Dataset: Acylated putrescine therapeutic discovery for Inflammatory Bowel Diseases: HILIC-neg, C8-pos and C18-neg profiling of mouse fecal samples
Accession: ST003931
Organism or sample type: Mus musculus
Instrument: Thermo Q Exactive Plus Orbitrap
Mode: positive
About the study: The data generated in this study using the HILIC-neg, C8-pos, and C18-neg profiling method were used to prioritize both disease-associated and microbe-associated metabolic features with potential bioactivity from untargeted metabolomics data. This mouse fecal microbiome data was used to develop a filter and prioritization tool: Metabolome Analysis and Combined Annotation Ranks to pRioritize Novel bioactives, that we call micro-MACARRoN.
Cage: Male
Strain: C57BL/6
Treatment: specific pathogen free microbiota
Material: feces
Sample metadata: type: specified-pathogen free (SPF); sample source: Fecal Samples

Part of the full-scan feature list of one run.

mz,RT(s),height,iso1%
338.238,242,2.5e5,-
315.253,242,3.2e5,-
394.295,242,2.7e5,-
409.342,243,5.1e5,21
286.238,243,4.4e5,-
492.405,243,4.1e5,35
497.360,243,4.1e5,35
337.235,243,1.1e6,-
438.320,243,8.1e5,36
223.064,243,6.5e5,-
406.293,243,3.5e5,-
242.284,244,8.0e5,16
647.509,244,6.0e5,43
271.190,244,3.9e5,-
297.082,244,3.1e5,-
455.351,244,2.7e5,-
256.227,244,1.1e6,19
386.326,244,7.5e5,29
437.305,244,5.4e5,-
339.251,244,3.6e5,-
459.345,244,3.1e5,32
628.365,244,4.1e5,-
669.491,244,3.4e5,55
398.326,244,6.5e5,-
306.204,244,6.1e5,19
332.279,244,3.9e5,-
823.570,244,3.2e5,57
468.332,244,2.8e5,-
374.277,245,1.6e6,10
450.358,245,1.1e6,29
839.565,245,8.7e5,58
834.610,245,7.7e5,54
817.582,245,7.6e5,63
548.325,245,6.2e5,33
424.342,245,6.0e5,31
440.337,245,5.4e5,-
507.378,245,4.1e5,46
384.311,245,3.9e5,25
251.201,245,3.0e5,-
621.323,245,2.7e5,-
499.265,245,2.7e5,-
352.321,245,9.1e5,25
598.338,245,7.3e5,41
315.194,245,6.7e5,-
275.201,245,6.7e5,20
344.316,245,5.3e5,20
464.358,245,3.5e5,27
457.368,245,3.1e5,-
482.330,245,1.5e6,27
259.190,245,1.4e6,18
228.269,245,1.1e6,18
420.332,245,5.2e5,25
353.268,245,1.4e6,24
373.767,245,1.3e6,12
504.312,245,7.9e5,32
376.306,245,6.7e5,-
620.320,245,6.3e5,-
415.321,245,4.4e5,-
790.552,245,4.2e5,-
369.262,245,3.2e5,-
558.384,245,2.7e5,64
382.280,246,1.2e6,49
615.364,246,8.8e5,43
404.293,246,7.9e5,49
271.227,246,3.0e5,-
343.131,246,2.8e5,-
834.577,246,2.6e5,38
448.319,246,1.3e6,49
470.333,246,1.3e6,50
426.307,246,1.2e6,52
310.201,246,1.1e6,22
492.346,246,1.1e6,57
395.780,246,4.2e5,62
350.305,246,3.9e5,-
247.169,246,2.7e5,-
514.359,247,8.8e5,46
536.372,247,5.2e5,51
660.340,247,2.9e5,-
374.327,247,5.8e5,-
298.347,247,3.2e5,-
374.268,247,3.2e5,-
269.247,247,4.4e5,20
515.551,247,3.3e5,34
396.311,247,4.2e5,-
298.274,248,1.1e6,19
329.324,248,9.6e5,12
320.256,248,6.9e5,24
324.251,248,6.3e5,21
414.321,248,5.9e5,-
280.264,248,5.3e5,22
302.269,248,4.7e5,-
222.183,248,2.8e5,-
273.185,248,8.0e5,21
495.308,248,7.1e5,37
321.149,248,3.6e5,-
285.242,249,7.5e5,-
247.227,249,4.9e5,-
272.295,249,1.4e6,18
423.358,249,2.9e5,24
447.309,249,3.8e5,-
